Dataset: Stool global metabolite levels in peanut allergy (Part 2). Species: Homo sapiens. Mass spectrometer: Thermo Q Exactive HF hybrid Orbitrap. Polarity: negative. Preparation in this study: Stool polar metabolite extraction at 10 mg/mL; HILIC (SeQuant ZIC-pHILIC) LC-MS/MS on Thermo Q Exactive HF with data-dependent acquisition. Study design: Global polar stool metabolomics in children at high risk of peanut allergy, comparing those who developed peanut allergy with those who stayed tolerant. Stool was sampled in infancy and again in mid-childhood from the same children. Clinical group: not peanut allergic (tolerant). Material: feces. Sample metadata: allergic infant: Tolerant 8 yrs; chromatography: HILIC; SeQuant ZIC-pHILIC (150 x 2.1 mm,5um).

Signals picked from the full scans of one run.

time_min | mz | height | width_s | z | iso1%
2.84 | 475.3428 | 5.0e4 | 14 | - | -
2.84 | 183.0105 | 4.3e4 | 11 | - | -
2.84 | 343.1553 | 4.1e4 | 8 | - | -
2.87 | 316.1350 | 1.4e5 | 16 | - | -
2.87 | 399.2208 | 1.3e5 | 14 | - | -
2.87 | 356.1643 | 7.7e4 | 14 | 2 | 46
2.87 | 549.3448 | 6.6e4 | 14 | - | -
2.87 | 307.1300 | 6.2e4 | 18 | - | -
2.87 | 527.3050 | 5.6e4 | 19 | - | -
2.87 | 527.2688 | 5.5e4 | 17 | - | -
2.87 | 260.1255 | 5.4e4 | 14 | - | -
2.87 | 323.1245 | 4.9e4 | 14 | - | -
2.87 | 281.1218 | 4.9e4 | 11 | - | -
2.87 | 286.2223 | 4.8e4 | 15 | - | -
2.87 | 373.2049 | 4.5e4 | 11 | - | -
2.87 | 324.2622 | 4.4e4 | 9 | - | -
2.87 | 311.2692 | 4.3e4 | 8 | - | -
2.87 | 497.2588 | 3.7e4 | 15 | - | -
2.90 | 266.6906 | 2.2e5 | 23 | - | -
2.90 | 277.2174 | 1.8e5 | 15 | - | -
2.90 | 537.3257 | 1.2e5 | 18 | - | -
2.90 | 268.2045 | 8.9e4 | 17 | - | -
2.90 | 569.3157 | 7.7e4 | 22 | - | -
2.90 | 302.2176 | 7.3e4 | 19 | 2 | 49
2.90 | 374.2450 | 5.8e4 | 12 | - | -
2.90 | 525.2523 | 5.7e4 | 11 | - | -
2.90 | 291.1967 | 5.6e4 | 9 | - | -
2.90 | 462.3298 | 5.5e4 | 9 | - | -
2.90 | 245.1836 | 5.1e4 | 16 | - | -
2.90 | 239.2012 | 5.1e4 | 10 | - | -
2.90 | 299.6750 | 4.9e4 | 12 | - | -
2.90 | 258.1913 | 4.8e4 | 12 | - | -
2.90 | 249.1150 | 4.4e4 | 17 | - | -
2.92 | 269.2125 | 2.2e5 | 11 | - | -
2.92 | 513.2890 | 1.8e5 | 16 | - | -
2.92 | 321.2435 | 1.4e5 | 14 | - | -
2.92 | 247.1356 | 1.4e5 | 19 | - | -
2.92 | 253.2175 | 1.4e5 | 17 | - | -
2.92 | 308.1193 | 1.3e5 | 17 | 2 | 33
2.92 | 361.2020 | 1.1e5 | 14 | - | -
2.92 | 385.2052 | 1.0e5 | 14 | - | -
2.92 | 243.1678 | 9.9e4 | 14 | - | -
2.92 | 254.1842 | 9.7e4 | 14 | - | -
2.92 | 268.1493 | 8.8e4 | 16 | - | -
2.92 | 287.1943 | 7.3e4 | 14 | - | -
2.92 | 509.3850 | 7.2e4 | 19 | - | -
2.92 | 290.2178 | 7.2e4 | 12 | - | -
2.92 | 332.1950 | 6.9e4 | 13 | - | -
2.92 | 583.2952 | 6.6e4 | 15 | - | -
2.92 | 419.2803 | 6.1e4 | 16 | - | -
2.92 | 240.1681 | 6.1e4 | 8 | - | -
2.92 | 549.2894 | 6.0e4 | 17 | - | -
2.92 | 233.0851 | 5.9e4 | 14 | - | -
2.92 | 489.3588 | 5.6e4 | 19 | - | -
2.92 | 463.3435 | 5.1e4 | 9 | - | -
2.92 | 387.2201 | 5.1e4 | 14 | - | -
2.92 | 234.1275 | 5.0e4 | 9 | - | -
2.92 | 279.1969 | 4.9e4 | 11 | - | -
2.92 | 317.0665 | 4.9e4 | 9 | - | -
2.92 | 239.0855 | 4.8e4 | 10 | - | -
2.92 | 268.1412 | 4.5e4 | 9 | - | -
2.92 | 434.2992 | 4.4e4 | 11 | - | -
2.92 | 90.9705 | 3.7e4 | 6 | - | -
2.92 | 285.2438 | 3.7e4 | 6 | - | -
2.94 | 323.2590 | 2.4e5 | 16 | - | -
2.94 | 244.1755 | 2.1e5 | 17 | 2 | 34
2.94 | 231.1677 | 2.1e5 | 16 | - | -
2.94 | 293.1761 | 2.0e5 | 10 | - | -
2.94 | 459.2392 | 2.0e5 | 14 | 1 | 34
2.94 | 291.0369 | 1.3e5 | 14 | - | -
2.94 | 553.3202 | 1.2e5 | 17 | 1 | 38
2.94 | 303.1969 | 1.2e5 | 12 | - | -
2.94 | 285.1439 | 1.0e5 | 12 | - | -
2.94 | 195.0856 | 9.7e4 | 16 | - | -
2.94 | 369.1740 | 9.5e4 | 16 | - | -
2.94 | 280.2042 | 8.9e4 | 12 | - | -
2.94 | 303.2253 | 8.3e4 | 21 | 2 | 60
2.94 | 225.1858 | 8.2e4 | 12 | - | -
2.94 | 545.3139 | 7.7e4 | 19 | - | -
2.94 | 232.1754 | 6.6e4 | 12 | - | -
2.94 | 459.3113 | 5.8e4 | 12 | - | -
2.94 | 278.1355 | 5.7e4 | 21 | - | -
2.94 | 309.6285 | 5.6e4 | 12 | - | -
2.94 | 324.1327 | 5.5e4 | 11 | - | -
2.94 | 277.2096 | 4.1e4 | 9 | - | -
2.96 | 289.2096 | 2.1e5 | 23 | 2 | 47
2.96 | 241.1809 | 2.0e5 | 16 | - | -
2.96 | 288.2019 | 1.6e5 | 29 | 2 | 38
2.96 | 461.3272 | 1.5e5 | 24 | - | -
2.96 | 214.1119 | 1.4e5 | 14 | - | -
2.96 | 516.3072 | 1.2e5 | 14 | - | -
2.96 | 535.4007 | 1.1e5 | 16 | - | -
2.96 | 93.0335 | 1.1e5 | 10 | - | -
2.96 | 339.2538 | 9.8e4 | 15 | - | -
2.96 | 335.2228 | 9.5e4 | 25 | - | -
2.96 | 323.2225 | 8.9e4 | 17 | - | -
2.96 | 289.1116 | 8.8e4 | 12 | - | -
2.96 | 121.0286 | 8.1e4 | 21 | - | -
2.96 | 547.3289 | 7.8e4 | 17 | - | -
2.96 | 385.2595 | 7.3e4 | 21 | - | -
